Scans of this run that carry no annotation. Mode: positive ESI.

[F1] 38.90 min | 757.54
{155.84,22 227.20,24 244.93,27 311.26,27 315.24,27 469.31,53 470.33,48 486.86,24 501.28,25 546.44,23 618.36,31 629.38,25 664.33,28 737.14,27 754.51,24 755.47,29 755.58,26 757.54,100}

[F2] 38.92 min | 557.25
{107.97,50 147.12,43 193.05,54 266.53,53 288.93,65 311.65,48 377.18,58 391.19,54 422.82,53 433.46,46 434.14,45 528.29,46 531.36,83 554.25,46 554.68,59 555.27,100 557.36,67 557.44,60}

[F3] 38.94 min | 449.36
{68.50,5 87.94,6 147.77,6 149.02,22 177.11,5 224.14,5 277.14,5 286.17,6 306.28,5 313.18,6 370.09,5 379.32,6 430.70,5 430.82,5 446.28,6 447.25,7 449.36,100 449.48,6}

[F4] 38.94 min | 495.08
{61.93,38 129.98,33 158.97,40 165.10,38 220.94,33 224.93,30 226.95,48 229.08,30 288.92,45 321.67,29 360.31,29 362.92,100 459.27,32 492.53,32 493.26,35 493.38,30 495.33,45 495.44,30}

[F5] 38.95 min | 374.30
{46.32,25 56.21,18 63.08,23 139.13,19 272.94,26 279.09,25 309.24,19 310.23,18 324.90,25 326.97,18 333.75,24 344.79,24 352.70,30 356.11,19 357.20,19 359.77,24 374.21,22 374.31,100}

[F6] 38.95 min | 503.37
{175.94,28 180.09,28 213.03,31 220.93,26 280.93,26 341.20,31 356.28,26 461.36,25 463.39,29 485.35,31 500.35,25 500.46,27 501.32,37 501.38,56 501.79,38 503.28,27 503.33,42 503.37,100}

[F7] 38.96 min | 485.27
{72.50,3 109.11,3 289.29,3 307.97,3 386.13,3 417.69,3 422.17,4 452.21,3 462.27,3 475.89,4 482.26,3 482.31,4 482.72,3 482.80,5 482.94,3 485.11,35 485.27,100 485.37,6}

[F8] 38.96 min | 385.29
{99.34,5 113.16,7 122.83,5 125.53,6 132.97,5 207.93,5 227.17,6 274.05,6 284.16,5 301.05,6 308.13,5 329.19,5 340.28,5 364.27,6 370.25,5 382.33,5 385.29,100 385.37,5}

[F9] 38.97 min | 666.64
{90.95,9 110.03,10 283.27,28 304.23,10 309.28,14 311.29,100 312.30,19 362.92,13 486.82,9 631.55,10 663.34,14 663.46,14 664.47,15 664.62,25 664.70,15 666.42,17 666.64,51 666.93,11}

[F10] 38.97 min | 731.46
{227.21,13 243.95,13 247.36,13 305.25,21 348.20,13 361.93,12 376.38,12 449.35,16 450.36,12 536.27,13 685.74,15 719.42,14 727.44,13 727.50,14 728.46,14 729.45,16 729.79,12 731.45,100}

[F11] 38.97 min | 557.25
{140.95,55 157.10,52 205.06,53 220.19,58 221.07,54 288.92,100 350.89,61 376.89,85 385.36,56 414.86,57 481.28,60 486.28,64 554.38,73 554.87,53 555.27,93 555.36,87 557.31,83 557.45,54}

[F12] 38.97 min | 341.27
{84.69,20 100.29,22 157.06,28 189.05,21 219.17,21 244.15,20 263.20,22 275.20,18 297.23,20 320.67,26 329.65,18 329.69,37 337.70,25 339.19,20 339.28,41 339.35,21 341.27,100 341.40,26}

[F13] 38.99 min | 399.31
{91.07,37 93.21,30 160.99,31 238.31,46 243.95,35 251.03,38 279.96,62 329.19,54 329.25,31 338.42,34 339.19,33 361.21,31 379.98,40 380.33,31 387.27,45 397.29,34 399.27,62 399.31,100}

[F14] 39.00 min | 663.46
{109.10,22 137.23,23 219.46,23 226.95,48 246.13,23 247.25,26 249.26,22 310.30,22 311.29,100 312.30,83 363.29,21 381.30,23 616.22,21 660.46,22 661.42,30 661.46,31 663.42,37 663.47,44}

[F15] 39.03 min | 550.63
{47.26,1 77.53,1 102.13,1 179.05,1 220.94,1 298.35,5 298.40,1 361.28,1 409.27,1 473.15,2 485.27,2 485.35,2 516.23,1 547.35,1 548.61,1 550.25,2 550.33,2 550.63,100}

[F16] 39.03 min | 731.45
{174.13,10 226.95,11 255.24,10 306.25,9 430.89,7 449.35,22 450.37,8 482.82,7 569.93,10 628.73,11 673.24,8 679.47,8 729.42,8 729.53,19 731.45,100 731.54,14 731.62,10 731.66,10}

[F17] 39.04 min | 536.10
{95.70,58 156.80,53 250.17,53 337.16,59 360.22,65 361.21,100 368.81,62 394.29,63 404.87,55 449.35,58 452.28,63 471.86,56 501.29,59 515.40,57 533.42,77 534.52,63 536.33,66 536.41,79}

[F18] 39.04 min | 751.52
{129.99,12 166.19,15 305.25,24 341.26,13 387.86,13 426.83,12 469.32,31 581.28,14 587.49,13 720.43,14 727.45,13 747.44,15 747.56,13 749.50,14 749.55,14 751.52,100 751.60,13 751.70,15}

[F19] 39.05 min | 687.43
{133.10,18 190.76,18 226.96,17 255.23,24 374.23,25 420.88,18 431.80,19 480.94,18 485.31,18 599.46,20 659.57,22 663.44,20 671.37,18 684.42,23 684.49,19 685.38,36 687.43,100 687.52,18}

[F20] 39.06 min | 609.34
{209.04,15 281.07,17 290.15,16 329.25,14 365.77,20 370.94,14 402.86,19 426.29,15 456.06,16 509.81,15 515.51,18 539.20,15 606.85,15 607.40,26 607.44,30 607.69,17 609.34,100 609.59,16}

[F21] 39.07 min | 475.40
{121.01,14 132.98,9 171.02,8 205.11,12 239.11,11 270.98,9 317.20,8 336.28,9 340.22,8 391.31,9 405.36,8 407.83,8 457.39,16 472.34,14 473.34,100 473.79,8 475.32,23 475.40,41}

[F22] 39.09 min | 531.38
{158.96,17 196.88,18 201.03,16 226.94,16 233.07,17 255.99,17 277.12,28 285.18,18 326.98,18 359.20,60 381.19,17 392.26,18 417.75,20 441.76,17 497.31,19 529.30,20 529.40,18 531.38,100}

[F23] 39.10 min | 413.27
{122.95,26 154.06,25 174.13,23 206.85,22 231.08,24 263.19,30 281.14,23 294.27,23 298.18,22 326.01,28 335.81,26 345.19,21 355.42,22 394.80,25 410.27,25 413.27,100 413.32,24 413.43,28}

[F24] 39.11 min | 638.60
{82.37,35 210.12,43 226.95,33 283.26,78 285.99,33 308.92,46 311.29,100 312.29,33 471.38,35 506.87,38 573.36,35 589.41,33 620.02,39 634.90,41 636.32,35 638.44,35 638.62,66 638.67,49}

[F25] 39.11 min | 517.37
{158.97,15 210.45,16 221.14,14 226.95,24 256.97,12 257.06,14 266.86,15 294.95,13 302.74,12 375.99,12 379.93,12 397.27,12 449.37,12 475.40,12 515.35,24 517.37,100 517.43,16 517.45,18}

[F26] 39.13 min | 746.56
{226.95,42 277.19,26 297.25,27 354.23,28 408.98,28 469.33,39 471.33,28 492.87,27 610.34,39 682.30,30 713.03,27 715.42,30 720.77,32 727.50,26 743.35,26 743.60,26 744.48,36 746.56,100}

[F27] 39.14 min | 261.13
{47.68,18 60.97,22 100.74,17 107.56,7 131.00,17 161.07,10 183.34,28 190.91,17 191.17,17 194.15,17 240.01,7 241.14,14 241.40,20 241.92,12 242.97,19 259.13,18 261.02,17 261.13,100}

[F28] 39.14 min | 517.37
{107.98,18 149.03,31 149.05,26 187.12,25 280.70,21 350.74,22 359.27,18 407.83,16 443.26,18 449.36,20 450.40,18 496.39,19 501.68,23 508.35,27 515.35,62 515.42,25 517.31,24 517.37,100}

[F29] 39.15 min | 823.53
{158.97,15 195.71,15 227.22,18 366.93,15 396.23,17 469.31,23 611.36,15 741.89,17 748.85,17 751.49,17 786.50,16 819.50,18 819.59,25 820.50,23 820.57,15 821.50,25 821.56,15 823.54,100}

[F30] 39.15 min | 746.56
{117.01,49 124.83,44 133.09,75 173.10,43 177.11,62 198.95,45 213.01,44 221.14,46 226.94,52 372.95,43 475.01,45 540.30,48 547.34,49 643.41,59 656.69,44 687.98,44 746.40,44 746.57,100}

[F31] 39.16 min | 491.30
{108.08,55 132.99,49 149.02,67 216.93,60 222.90,51 227.09,54 268.29,48 270.31,52 271.10,59 288.92,81 356.83,54 419.19,53 459.31,48 488.33,73 488.37,73 489.30,57 489.36,100 491.30,89}

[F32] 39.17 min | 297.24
{124.11,7 135.08,9 139.26,7 151.15,8 158.97,13 164.14,9 165.03,6 197.10,6 214.91,7 226.96,8 229.48,7 275.69,8 278.91,6 282.29,8 295.07,7 295.18,6 295.28,8 297.24,100}

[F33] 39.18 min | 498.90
{102.13,25 158.97,94 166.09,27 190.58,32 226.95,100 227.99,26 230.13,25 362.93,57 362.94,69 418.09,33 430.91,36 475.39,42 476.48,30 479.15,25 496.38,29 497.34,50 497.39,87 498.84,45}

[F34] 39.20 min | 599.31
{110.48,21 119.09,100 173.08,21 199.16,21 217.65,21 226.96,27 324.67,22 356.91,24 465.27,26 531.27,72 532.27,55 578.86,21 580.72,22 596.38,22 597.30,22 597.42,23 597.46,21 599.39,32}

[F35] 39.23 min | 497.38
{137.01,38 147.12,33 165.09,30 226.95,100 313.14,27 362.93,59 380.41,30 427.35,28 464.27,33 475.40,34 488.35,29 494.56,90 495.35,35 495.56,40 495.83,32 497.33,52 497.39,78 497.53,27}

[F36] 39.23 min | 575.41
{158.97,14 159.00,14 174.08,13 237.03,13 282.49,15 305.14,14 387.25,15 442.23,13 442.27,15 507.39,14 522.01,14 572.40,22 573.31,12 573.41,41 573.45,17 575.02,12 575.40,100 575.48,23}

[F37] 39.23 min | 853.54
{141.09,41 225.04,47 226.94,48 242.92,35 409.34,25 459.11,30 462.39,24 469.33,28 515.28,30 527.21,26 540.27,30 670.82,29 679.59,25 679.60,31 807.98,30 850.01,22 851.53,23 853.55,100}

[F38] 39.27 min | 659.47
{147.00,35 201.01,33 275.12,34 289.03,36 318.91,34 345.19,33 377.28,45 389.24,33 496.85,41 546.75,37 570.23,54 610.33,32 626.43,36 626.87,37 657.36,67 659.40,100 659.46,83 659.61,39}

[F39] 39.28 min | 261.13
{74.95,42 136.05,27 142.02,38 169.28,35 179.93,28 196.17,49 203.18,45 203.27,27 213.01,35 217.04,29 237.19,55 239.92,28 245.12,34 247.14,28 248.14,36 259.13,28 259.21,28 261.13,100}

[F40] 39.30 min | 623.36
{171.99,28 192.94,26 226.95,31 251.07,33 262.03,27 311.29,58 352.90,32 421.31,27 427.82,29 468.51,28 553.26,28 587.44,34 620.43,34 620.47,28 620.49,32 621.05,27 621.41,32 623.36,100}

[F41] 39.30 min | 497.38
{107.09,39 124.95,39 141.09,39 158.97,72 197.45,39 226.95,100 254.80,35 342.23,37 351.29,35 401.05,36 423.71,37 435.18,38 473.29,35 494.56,64 495.30,57 495.57,47 495.83,42 497.41,38}

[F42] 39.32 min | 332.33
{66.95,25 109.00,21 129.54,25 129.99,22 191.08,21 214.89,23 218.00,23 228.91,23 237.99,24 240.28,25 240.91,26 241.30,24 265.96,22 266.96,23 295.60,25 311.01,21 329.23,25 332.33,100}

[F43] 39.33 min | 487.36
{158.97,36 172.12,53 216.93,34 242.92,33 259.10,33 261.68,36 275.12,41 416.40,33 420.35,34 421.24,37 423.37,33 440.77,39 468.35,46 485.26,62 485.30,52 485.34,97 487.33,98 487.36,100}

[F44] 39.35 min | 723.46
{73.65,31 119.65,29 226.95,29 227.20,30 243.96,29 374.29,42 449.38,32 459.22,32 515.90,29 603.47,33 659.40,29 669.68,36 707.54,31 719.56,29 721.47,42 721.66,29 723.21,38 723.47,100}

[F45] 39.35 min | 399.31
{133.99,30 167.99,29 192.91,28 220.13,33 223.03,38 265.97,39 320.24,38 329.24,28 329.24,28 330.24,27 363.32,28 379.32,31 397.25,29 397.26,31 397.28,40 397.33,40 399.26,67 399.31,100}

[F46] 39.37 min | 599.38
{119.09,15 177.06,19 197.03,20 262.26,16 315.21,18 329.26,17 360.22,17 413.20,15 433.36,18 465.20,15 465.23,15 498.10,24 499.86,18 580.35,16 595.66,17 596.37,17 597.26,15 599.38,100}

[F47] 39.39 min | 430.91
{63.30,21 78.77,24 122.11,25 134.05,26 158.97,60 163.89,22 226.95,55 275.06,24 294.94,26 298.23,22 307.97,23 362.93,22 390.74,28 415.26,37 428.42,23 429.32,100 431.17,26 431.31,32}

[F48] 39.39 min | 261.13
{75.01,12 133.08,12 150.98,13 167.04,10 175.11,11 177.14,14 189.12,17 190.98,11 208.64,15 217.15,21 225.41,16 233.15,14 234.85,12 245.15,19 259.11,11 259.19,15 261.13,100}

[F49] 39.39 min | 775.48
{167.20,25 307.98,25 329.25,24 363.00,26 365.26,24 631.86,25 686.79,23 694.02,25 707.50,100 707.65,26 708.48,64 709.00,32 754.47,26 771.97,32 773.54,46 775.39,24 775.48,89 775.84,26}

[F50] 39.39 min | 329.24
{120.08,23 143.09,17 153.08,28 156.06,21 158.96,23 164.68,21 219.20,21 219.29,24 222.12,25 231.06,18 251.10,19 274.82,24 286.10,21 317.19,19 327.21,21 329.16,21 329.24,100 329.28,22}

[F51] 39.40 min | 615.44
{129.98,29 142.67,23 200.37,23 265.19,23 271.72,24 309.14,26 311.29,24 329.23,41 343.22,23 363.15,24 363.29,21 551.34,25 611.41,27 611.93,34 612.93,22 613.33,62 613.43,41 615.43,100}

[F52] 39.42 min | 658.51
{133.09,71 223.17,63 226.95,56 266.21,54 337.98,67 338.18,70 346.06,56 375.19,56 459.32,54 482.33,59 482.80,70 543.45,62 655.47,81 655.68,57 655.94,65 656.42,60 656.92,61 658.51,100}

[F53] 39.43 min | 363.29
{65.31,18 68.63,20 79.73,19 97.10,18 142.16,17 142.55,25 149.04,26 158.97,22 189.17,17 203.14,20 226.95,100 238.86,19 273.85,21 280.87,17 303.16,16 361.14,19 361.38,17 363.29,80}

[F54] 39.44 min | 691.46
{61.01,19 166.97,20 189.03,22 305.23,20 305.27,19 311.30,51 413.26,26 414.27,20 605.46,19 615.14,19 622.13,27 643.40,22 644.84,20 689.43,41 689.52,25 691.28,21 691.37,19 691.46,100}

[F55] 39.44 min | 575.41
{110.07,25 205.15,24 221.15,23 244.21,27 313.89,29 361.14,24 408.25,28 540.86,29 552.04,22 557.07,27 557.37,25 572.42,21 572.54,24 573.34,42 573.39,70 573.45,55 573.49,40 575.41,100}

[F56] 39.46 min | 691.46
{102.13,12 106.95,11 203.13,12 305.25,11 311.29,11 313.87,12 325.21,11 404.29,10 449.38,10 603.32,11 658.84,12 687.44,14 688.43,19 688.50,11 688.99,13 689.52,18 691.45,100 691.79,20}

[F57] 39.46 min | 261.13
{108.91,17 117.05,25 117.34,32 119.10,25 138.85,24 150.09,3 167.03,23 180.05,19 197.08,29 217.20,17 227.35,14 233.78,23 248.14,20 259.12,20 259.18,36 260.96,10 261.13,100}

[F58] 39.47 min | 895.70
{123.94,10 244.93,15 334.26,10 409.99,11 449.36,100 449.42,17 450.37,61 451.37,12 469.33,23 470.34,18 471.35,11 489.10,11 616.35,10 823.69,11 824.98,12 827.41,12 893.54,10 895.61,15}

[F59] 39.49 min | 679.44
{158.96,31 193.11,33 255.98,31 296.30,31 302.50,39 311.29,29 337.04,31 365.25,38 393.09,29 637.29,38 638.31,30 638.35,31 641.84,31 648.90,31 658.72,34 677.45,79 679.34,31 679.45,100}

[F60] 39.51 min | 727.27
{255.23,9 449.36,16 511.31,10 531.96,9 657.30,8 659.28,78 660.29,22 660.91,8 661.31,10 663.45,18 664.46,15 677.28,9 685.45,8 723.47,21 724.45,12 725.48,15 727.27,100 727.46,23}

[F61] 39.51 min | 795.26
{159.97,17 311.29,25 366.28,17 374.30,33 397.16,18 623.36,20 652.07,20 659.28,100 660.29,40 661.29,24 663.48,18 727.28,61 729.30,28 791.47,30 793.52,32 795.25,99 795.45,24 795.64,20}

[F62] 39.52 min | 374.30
{110.49,26 142.09,22 143.08,15 145.02,24 211.12,17 234.08,15 234.94,20 307.26,37 308.46,17 309.29,15 325.28,16 334.24,17 354.33,17 370.78,20 371.29,23 372.26,37 374.19,15 374.30,100}

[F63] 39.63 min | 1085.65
{269.65,6 340.56,6 448.29,7 448.81,10 449.36,51 450.36,31 451.37,11 550.63,13 551.62,10 553.26,100 554.26,43 555.25,17 556.28,6 659.30,13 660.29,8 661.29,8 662.29,7 1085.67,10}

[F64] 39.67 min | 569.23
{121.08,16 189.13,16 226.95,28 244.63,16 311.03,15 362.94,18 413.23,17 430.90,16 438.51,15 457.20,19 494.87,18 563.28,17 565.42,15 566.29,17 566.35,16 566.38,17 569.23,100 569.32,22}

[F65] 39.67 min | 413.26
{61.23,14 131.08,17 207.55,20 268.27,14 316.23,17 334.48,14 349.18,16 368.35,14 369.23,14 369.67,13 370.23,13 371.16,13 382.69,22 390.14,17 394.33,18 411.32,30 413.20,14 413.27,100}

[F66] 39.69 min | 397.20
{117.02,23 118.90,23 240.15,23 288.92,25 327.94,23 336.06,25 343.24,24 347.35,29 356.14,25 359.15,21 363.24,25 365.15,100 367.65,29 376.66,38 379.32,29 380.32,29 395.27,41 397.32,40}

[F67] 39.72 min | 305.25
{49.03,12 87.57,12 91.05,15 100.41,13 114.65,14 135.81,13 169.07,11 212.24,23 212.27,11 223.01,16 225.05,13 227.09,12 227.10,16 245.10,13 286.13,12 305.16,37 305.25,100 305.30,33}

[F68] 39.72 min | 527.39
{52.23,11 94.79,10 103.01,9 112.79,10 117.07,12 119.09,42 133.06,12 199.11,11 251.67,10 263.13,13 279.13,10 323.64,9 334.95,10 494.79,10 507.26,9 524.59,12 525.28,15 527.39,100}

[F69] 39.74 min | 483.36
{129.99,36 208.08,23 256.18,28 301.61,25 306.27,35 315.20,29 350.15,26 357.74,28 412.37,26 414.39,23 416.25,24 428.80,26 441.36,26 443.93,24 481.26,34 481.28,27 483.27,24 483.36,100}

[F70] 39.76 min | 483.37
{178.55,19 207.10,16 225.04,14 303.13,14 305.01,21 397.93,13 413.35,16 415.36,14 416.25,14 419.23,13 441.30,14 464.37,13 481.26,14 481.29,24 481.34,37 481.53,14 483.26,14 483.36,100}

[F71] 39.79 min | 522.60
{112.78,13 184.89,12 186.07,12 201.47,13 227.20,12 270.32,16 271.34,13 296.33,12 299.35,15 455.37,13 455.51,12 481.23,14 519.40,13 519.96,14 522.24,14 522.35,20 522.38,13 522.59,100}

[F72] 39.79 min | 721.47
{158.96,12 175.96,15 192.13,12 226.96,21 362.87,12 378.90,12 480.97,12 512.81,13 585.46,12 623.91,12 651.15,13 692.41,13 718.52,14 719.48,17 721.32,13 721.40,13 721.47,100 721.56,15}

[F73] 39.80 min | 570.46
{46.31,15 122.99,13 133.09,20 210.10,12 265.18,14 317.21,13 371.23,85 371.28,17 372.24,16 382.17,12 461.29,13 526.85,13 543.97,13 568.35,15 568.41,14 570.23,21 570.45,100 570.54,14}

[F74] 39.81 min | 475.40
{58.52,37 106.08,39 121.01,43 153.00,40 192.80,37 224.12,35 264.17,37 297.28,35 350.30,37 409.36,51 443.25,35 452.81,38 472.18,41 473.22,93 473.34,100 475.29,40 475.33,51 475.40,74}

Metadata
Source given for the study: mouse
Instrument: maXis
Study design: Mass spectrometry of mouse samples from a maternal immune stimulation model of autism. Samples cover feces, intestine, cecum, brain and serum, plus plant feed and control runs.
Dataset: Autism MIA mouse model 20140808
